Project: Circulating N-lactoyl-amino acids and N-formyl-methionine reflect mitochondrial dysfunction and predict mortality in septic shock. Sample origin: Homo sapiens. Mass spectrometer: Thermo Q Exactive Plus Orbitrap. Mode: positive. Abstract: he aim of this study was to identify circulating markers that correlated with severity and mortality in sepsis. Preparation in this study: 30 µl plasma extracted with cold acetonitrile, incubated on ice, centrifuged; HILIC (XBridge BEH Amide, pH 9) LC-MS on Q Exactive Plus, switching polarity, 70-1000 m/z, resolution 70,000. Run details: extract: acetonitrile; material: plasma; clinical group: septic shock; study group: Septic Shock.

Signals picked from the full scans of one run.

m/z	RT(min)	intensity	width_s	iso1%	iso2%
319.136	3.07	1.2e5	15	-	-
295.105	3.07	1.1e5	9	-	-
214.068	3.07	1.0e5	9	-	-
174.076	3.07	9.0e4	10	-	-
299.237	3.07	8.1e4	10	-	-
528.316	3.07	7.9e4	11	34	-
259.075	3.07	5.1e4	12	-	-
230.140	3.07	4.8e4	78	-	-
370.096	3.09	2.1e5	11	24	-
312.116	3.09	2.0e5	9	20	-
441.124	3.09	1.8e5	6	-	-
635.973	3.09	5.2e4	11	-	-
175.002	3.11	6.7e5	5	-	-
110.060	3.11	3.7e5	10	-	-
224.029	3.11	3.2e5	20	-	-
295.066	3.11	3.0e5	5	-	-
122.081	3.11	2.6e5	55	-	-
118.065	3.11	2.1e5	22	-	-
104.992	3.11	1.4e5	12	-	-
75.055	3.11	1.4e5	30	-	-
308.183	3.11	1.3e5	9	-	-
286.188	3.11	1.3e5	7	-	-
126.066	3.11	1.2e5	7	-	-
181.061	3.11	1.1e5	11	-	-
208.097	3.11	1.0e5	25	-	-
174.102	3.11	9.7e4	6	-	-
174.998	3.11	9.3e4	16	-	-
200.054	3.11	9.1e4	5	-	-
181.009	3.11	9.0e4	5	-	-
359.124	3.11	7.5e4	45	-	-
305.197	3.11	6.8e4	7	-	-
315.203	3.11	6.8e4	11	-	-
138.074	3.11	5.9e4	25	-	-
130.050	3.11	5.8e4	11	-	-
582.244	3.11	5.7e4	19	-	-
649.989	3.11	5.0e4	12	-	-
182.081	3.11	4.7e4	18	-	-
481.218	3.11	4.6e4	11	-	-
190.050	3.13	8.9e5	25	-	-
105.034	3.13	6.9e5	24	8	-
138.043	3.13	2.5e5	6	-	-
273.084	3.13	1.1e5	4	-	-
379.193	3.13	1.1e5	6	-	-
226.068	3.13	9.1e4	6	-	-
267.008	3.13	7.7e4	7	-	-
110.035	3.13	5.8e4	5	-	-
313.085	3.13	4.7e4	11	-	-
120.044	3.15	2.8e5	33	-	-
396.162	3.17	9.9e5	6	18	-
257.113	3.17	9.2e5	9	12	-
138.055	3.17	4.2e5	7	-	-
80.948	3.17	3.7e5	8	-	-
82.945	3.17	1.3e5	5	-	-
628.382	3.17	1.2e5	7	-	-
186.076	3.17	1.2e5	6	-	-
96.922	3.17	1.2e5	5	-	-
251.101	3.17	1.2e5	5	-	-
478.196	3.17	9.1e4	6	-	-
566.103	3.17	7.5e4	15	-	-
370.171	3.19	1.0e6	9	-	-
113.034	3.19	8.3e5	5	-	-
370.208	3.19	6.9e5	15	-	-
158.117	3.19	3.0e5	6	-	-
274.201	3.19	2.8e5	12	-	-
188.070	3.19	2.5e5	11	-	-
445.199	3.19	1.9e5	11	-	-
193.163	3.19	1.8e5	5	-	-
245.076	3.19	1.2e5	5	-	-
152.022	3.21	7.5e5	10	-	-
194.007	3.21	1.8e5	7	-	-
176.070	3.21	1.4e5	11	-	-
177.074	3.21	1.3e5	5	-	-
114.050	3.23	7.0e5	6	-	-
256.300	3.23	1.5e5	83	-	-
306.170	3.23	1.5e5	10	-	-
307.065	3.25	4.7e5	7	-	-
302.196	3.25	3.7e5	12	-	-
137.051	3.25	3.4e5	12	-	-
258.108	3.25	2.2e5	9	-	-
213.134	3.27	6.2e5	9	-	-
86.071	3.27	5.0e5	8	-	-
99.043	3.27	3.8e5	12	-	-
489.936	3.27	3.1e5	14	-	-
155.093	3.27	2.3e5	13	-	-
484.290	3.27	1.5e5	33	-	-
226.082	3.29	9.0e5	14	17	-
371.166	3.29	5.8e5	9	-	-
80.049	3.31	4.4e5	21	-	-
279.131	3.31	3.9e5	7	-	-
104.107	3.31	1.6e5	14	-	-
71.048	3.31	1.4e5	10	-	-
112.050	3.33	5.9e5	14	-	-
102.066	3.33	2.7e5	14	-	-
114.025	3.35	8.6e5	10	-	-
114.055	3.35	6.6e5	14	-	-
114.076	3.35	6.2e5	18	-	-
356.192	3.35	3.9e5	8	-	-
425.189	3.35	3.9e5	7	-	-
782.567	3.35	8.8e4	11	-	-
114.084	3.37	6.1e5	14	-	-
124.087	3.37	5.8e5	27	-	-
330.227	3.37	4.3e5	17	-	-
475.171	3.37	8.4e4	11	-	-
96.044	3.39	8.0e5	8	-	-
122.096	3.39	4.6e5	6	-	-
167.076	3.39	3.3e5	8	-	-
220.136	3.39	1.9e5	8	-	-
269.074	3.39	1.8e5	10	-	-
415.151	3.39	1.1e5	11	-	-
180.088	3.41	7.0e5	10	-	-
272.185	3.41	3.8e5	11	16	-
105.034	3.41	1.7e5	16	-	-
240.071	3.41	1.6e5	18	-	-
299.237	3.41	1.5e5	7	-	-
328.211	3.41	9.9e4	11	-	-
783.571	3.41	4.7e4	7	-	-
142.086	3.43	8.3e5	10	-	-
100.112	3.43	2.3e5	5	-	-
285.123	3.43	1.3e5	11	-	-
314.175	3.43	9.2e4	8	-	-
514.337	3.43	6.5e4	10	-	-
229.082	3.45	5.5e5	8	11	-
181.061	3.45	4.5e5	8	-	-
133.049	3.45	3.6e5	7	-	-
211.071	3.45	2.8e5	8	-	-
156.077	3.45	2.7e5	10	-	-
157.061	3.45	2.6e5	7	-	-
97.028	3.45	2.0e5	8	-	-
292.154	3.45	1.7e5	10	-	-
370.122	3.45	1.3e5	8	-	-
528.316	3.45	1.1e5	10	-	-
169.061	3.45	1.0e5	8	-	-
223.096	3.45	9.6e4	7	-	-
585.269	3.45	8.4e4	7	-	-
181.086	3.45	7.3e4	8	-	-
367.222	3.45	7.3e4	7	-	-
738.952	3.45	7.3e4	8	-	-
351.066	3.45	7.0e4	8	-	-
154.061	3.45	6.9e4	8	-	-
240.123	3.45	6.4e4	10	-	-
210.134	3.45	5.8e4	7	-	-
155.081	3.45	5.4e4	9	-	-
285.257	3.45	4.9e4	5	-	-
83.085	3.45	4.5e4	5	-	-
139.050	3.47	7.8e5	8	8	-
201.087	3.47	7.3e5	7	11	-
91.054	3.47	2.5e5	6	-	-
196.097	3.47	2.4e5	11	-	-
159.051	3.47	1.7e5	7	-	-
156.138	3.47	1.5e5	6	-	-
334.092	3.47	9.9e4	17	-	-
160.133	3.47	9.5e4	12	-	-
251.102	3.47	8.5e4	7	-	-
152.057	3.47	8.2e4	7	-	-
190.086	3.47	6.8e4	7	-	-
278.069	3.47	5.5e4	6	-	-
306.124	3.47	4.6e4	5	-	-
193.061	3.47	4.6e4	9	-	-
259.092	3.49	4.1e5	7	-	-
125.163	3.49	3.6e5	5	-	-
111.055	3.49	2.1e5	16	-	-
122.023	3.49	2.1e5	8	-	-
127.098	3.49	1.4e5	5	-	-
224.128	3.49	1.3e5	10	-	-
223.071	3.49	1.2e5	7	-	-
179.147	3.49	1.1e5	5	-	-
140.034	3.49	8.0e4	10	-	-
188.092	3.49	7.0e4	34	-	-
318.227	3.49	6.9e4	12	-	-
232.027	3.49	6.9e4	9	-	-
164.092	3.49	6.8e4	7	-	-
143.082	3.49	6.8e4	71	-	-
127.073	3.49	6.8e4	6	-	-
164.057	3.49	6.2e4	8	-	-
361.273	3.49	4.9e4	9	-	-
316.114	3.49	4.7e4	5	-	-
133.032	3.51	2.5e5	4	-	-
206.102	3.51	1.3e5	12	-	-
128.143	3.51	7.2e4	6	-	-
490.207	3.51	7.0e4	9	-	-
245.070	3.51	7.0e4	17	-	-
110.071	3.53	7.2e4	39	-	-
89.035	3.53	4.9e4	16	-	-
377.145	3.55	4.1e5	9	17	-
603.292	3.55	2.3e5	6	36	-
621.303	3.55	1.6e5	5	-	-
102.128	3.55	1.2e5	7	-	-
171.088	3.55	1.1e5	12	-	-
303.086	3.55	5.5e4	7	-	-
169.053	3.55	5.3e4	12	-	-
87.092	3.55	5.2e4	10	-	-
126.066	3.57	7.6e5	7	-	-
150.112	3.57	6.4e5	6	-	-
133.032	3.57	4.3e5	7	-	-
258.170	3.57	3.7e5	19	-	-
154.072	3.57	3.4e5	10	-	-
583.254	3.57	2.3e5	6	33	-
207.049	3.57	2.2e5	9	-	-
285.026	3.57	1.9e5	9	-	-
174.112	3.57	1.7e5	18	-	-
